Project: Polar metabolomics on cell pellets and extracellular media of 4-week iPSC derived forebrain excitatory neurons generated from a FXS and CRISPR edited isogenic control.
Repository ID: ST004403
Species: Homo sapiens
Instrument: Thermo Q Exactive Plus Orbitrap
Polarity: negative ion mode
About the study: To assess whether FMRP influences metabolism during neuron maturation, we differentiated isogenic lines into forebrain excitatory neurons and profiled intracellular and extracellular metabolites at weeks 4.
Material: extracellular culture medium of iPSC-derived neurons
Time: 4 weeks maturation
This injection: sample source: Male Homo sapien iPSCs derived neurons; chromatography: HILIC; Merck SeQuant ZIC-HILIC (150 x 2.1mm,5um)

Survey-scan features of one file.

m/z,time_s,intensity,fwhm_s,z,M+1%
136.014,707,2.9e5,49,-,-
176.065,707,2.6e5,50,-,-
135.038,707,2.6e5,49,-,-
251.105,707,2.3e5,23,-,-
217.084,707,2.3e5,61,-,-
152.082,707,2.1e5,50,-,-
207.052,707,1.9e5,32,-,-
156.041,707,1.9e5,27,-,-
148.070,707,1.8e5,40,-,-
175.025,707,1.5e5,13,-,-
227.094,707,1.4e5,49,-,-
119.048,707,1.3e5,7,-,-
165.030,707,1.2e5,14,-,-
147.019,707,1.1e5,20,-,-
236.870,709,2.5e5,30,-,-
242.873,709,2.3e5,35,-,-
149.082,709,2.2e5,50,-,-
282.111,709,2.1e5,34,-,-
165.066,709,1.9e5,19,-,-
83.032,709,1.4e5,12,-,-
174.050,709,1.4e5,7,-,-
153.041,709,1.2e5,10,-,-
112.014,709,1.1e5,6,-,-
129.045,710,1.8e5,22,-,-
252.089,710,1.4e5,43,-,-
195.088,710,1.3e5,16,-,-
143.045,710,1.2e5,14,-,-
117.045,711,3.2e5,50,-,-
106.048,711,2.6e5,37,-,-
124.014,711,2.4e5,17,-,-
167.045,711,1.8e5,26,-,-
148.014,711,1.6e5,24,-,-
129.030,711,1.5e5,20,-,-
126.055,711,1.4e5,29,-,-
217.109,711,1.3e5,12,-,-
243.089,711,1.2e5,20,-,-
195.052,711,1.2e5,19,-,-
108.032,713,2.6e5,48,-,-
122.054,713,1.9e5,19,-,-
224.916,713,1.2e5,13,-,-
147.075,713,1.1e5,6,-,-
117.055,713,1.1e5,6,-,-
121.029,714,4.5e5,16,-,-
212.075,714,1.2e5,7,-,-
134.046,716,3.7e5,9,-,-
96.976,716,2.1e5,84,-,-
308.127,716,1.1e5,45,-,-
247.095,716,1.0e5,9,-,-
140.034,716,9.9e4,12,-,-
176.941,716,9.7e4,6,-,-
228.089,717,8.4e5,7,-,-
200.094,717,7.0e5,59,-,-
225.089,717,6.3e5,26,-,-
155.035,717,5.6e5,61,-,-
255.100,717,5.3e5,23,1,5
241.084,717,4.9e5,22,1,4
226.073,717,4.7e5,23,1,19
213.078,717,4.7e5,49,-,-
237.089,717,4.6e5,22,-,-
243.100,717,4.5e5,23,-,-
188.094,717,4.0e5,50,-,-
192.077,717,3.8e5,48,-,-
240.089,717,3.7e5,22,1,5
239.105,717,3.6e5,46,1,6
244.084,717,3.4e5,30,1,6
253.085,717,3.1e5,22,-,-
187.073,717,3.0e5,46,-,-
267.100,717,3.0e5,22,1,8
257.116,717,2.8e5,19,1,6
227.105,717,2.8e5,31,-,-
231.089,717,2.7e5,7,-,-
204.052,717,2.5e5,32,-,-
256.084,717,2.4e5,4,-,-
254.105,717,2.4e5,6,-,-
259.095,717,2.4e5,7,-,-
258.100,717,2.3e5,22,1,6
229.073,717,2.3e5,7,-,-
268.096,717,2.3e5,14,-,-
249.089,717,2.2e5,6,-,-
233.068,717,2.2e5,3,-,-
221.068,717,2.1e5,22,-,-
239.069,717,2.1e5,5,-,-
271.095,717,2.1e5,22,-,-
273.111,717,2.0e5,40,-,-
266.116,717,1.9e5,16,-,-
253.121,717,1.9e5,3,-,-
264.101,717,1.9e5,23,1,8
192.041,717,1.8e5,49,-,-
222.078,717,1.8e5,24,-,-
240.100,717,1.7e5,36,-,-
285.111,717,1.7e5,31,-,-
235.084,717,1.7e5,5,-,-
280.096,717,1.7e5,20,-,-
223.083,717,1.7e5,6,-,-
294.112,717,1.7e5,30,1,9
283.095,717,1.7e5,17,1,7
224.058,717,1.7e5,4,-,-
269.080,717,1.6e5,10,-,-
281.116,717,1.6e5,23,1,10
283.132,717,1.6e5,4,-,-
211.062,717,1.6e5,26,-,-
270.111,717,1.6e5,39,-,-
192.052,717,1.6e5,10,-,-
270.100,717,1.5e5,12,-,-
250.085,717,1.5e5,12,-,-
262.095,717,1.4e5,19,-,-
278.116,717,1.4e5,30,-,-
279.100,717,1.4e5,19,-,-
260.079,717,1.4e5,7,-,-
312.122,717,1.4e5,7,-,-
199.081,717,1.4e5,12,-,-
310.106,717,1.4e5,4,-,-
203.076,717,1.3e5,7,-,-
130.050,717,1.3e5,9,-,-
256.095,717,1.3e5,45,-,-
101.034,717,1.3e5,9,-,-
245.116,717,1.3e5,13,-,-
225.078,717,1.2e5,12,-,-
228.053,717,1.2e5,11,-,-
306.111,717,1.2e5,9,1,14
272.116,717,1.2e5,7,-,-
274.095,717,1.2e5,7,-,-
256.121,717,1.2e5,11,-,-
266.080,717,1.2e5,4,-,-
284.127,717,1.2e5,12,-,-
265.121,717,1.2e5,6,-,-
297.111,717,1.1e5,37,-,-
271.132,717,1.1e5,13,-,-
250.094,717,1.1e5,10,-,-
254.116,717,1.1e5,14,-,-
236.094,717,1.1e5,6,-,-
184.051,717,1.1e5,9,-,-
300.122,717,1.1e5,7,-,-
298.106,717,1.1e5,16,-,-
301.106,717,1.0e5,7,-,-
247.084,717,1.0e5,10,-,-
261.111,717,9.9e4,19,-,-
189.089,719,1.6e5,49,-,-
158.943,719,1.5e5,20,-,-
140.965,719,1.1e5,16,-,-
122.043,720,1.4e5,9,-,-
93.019,720,1.3e5,6,-,-
213.186,720,1.3e5,9,-,-
133.065,721,1.8e5,29,-,-
71.012,721,1.3e5,7,-,-
180.957,723,1.8e5,39,-,-
238.085,723,1.5e5,9,-,-
85.039,723,1.3e5,9,-,-
176.082,724,4.5e5,61,-,-
72.992,724,2.1e5,22,-,-
162.041,724,1.5e5,27,-,-
154.025,724,1.3e5,13,-,-
128.071,724,1.2e5,9,-,-
125.054,724,1.1e5,6,-,-
208.072,724,9.9e4,6,-,-
118.004,726,4.5e5,55,-,-
121.028,726,4.2e5,9,-,-
141.020,726,2.3e5,40,-,-
181.051,726,2.3e5,33,-,-
132.031,726,2.0e5,17,-,-
106.043,726,1.8e5,10,-,-
126.066,726,1.6e5,9,-,-
124.059,726,1.6e5,24,-,-
176.093,726,1.4e5,9,-,-
197.046,726,1.4e5,12,-,-
265.085,726,1.4e5,35,-,-
185.057,726,1.3e5,6,-,-
83.013,726,1.3e5,27,-,-
242.080,726,1.2e5,6,-,-
153.066,727,3.3e5,27,-,-
197.083,727,3.0e5,73,-,-
198.042,727,1.3e5,13,-,-
73.016,730,3.2e5,68,-,-
193.072,732,9.1e5,46,-,-
188.057,732,8.7e5,73,-,-
178.061,732,8.6e5,50,-,-
134.071,732,8.5e5,50,-,-
135.030,732,8.3e5,48,-,-
151.050,732,8.1e5,49,-,-
179.057,732,8.1e5,48,-,-
176.046,732,8.0e5,46,-,-
205.073,732,8.0e5,50,-,-
159.030,732,7.5e5,56,-,-
161.082,732,7.5e5,50,-,-
96.055,732,7.4e5,56,-,-
135.067,732,7.1e5,48,-,-
76.003,732,7.1e5,48,-,-
137.046,732,6.9e5,48,-,-
203.093,732,6.9e5,58,-,-
160.062,732,6.8e5,50,-,-
156.056,732,6.8e5,49,-,-
135.019,732,6.8e5,46,-,-
165.077,732,6.7e5,50,-,-
200.057,732,6.6e5,73,-,-
110.024,732,6.6e5,82,-,-
199.062,732,6.3e5,50,-,-
151.062,732,6.3e5,48,-,-
203.057,732,6.3e5,73,-,-
211.073,732,6.2e5,49,-,-
164.082,732,6.2e5,50,-,-
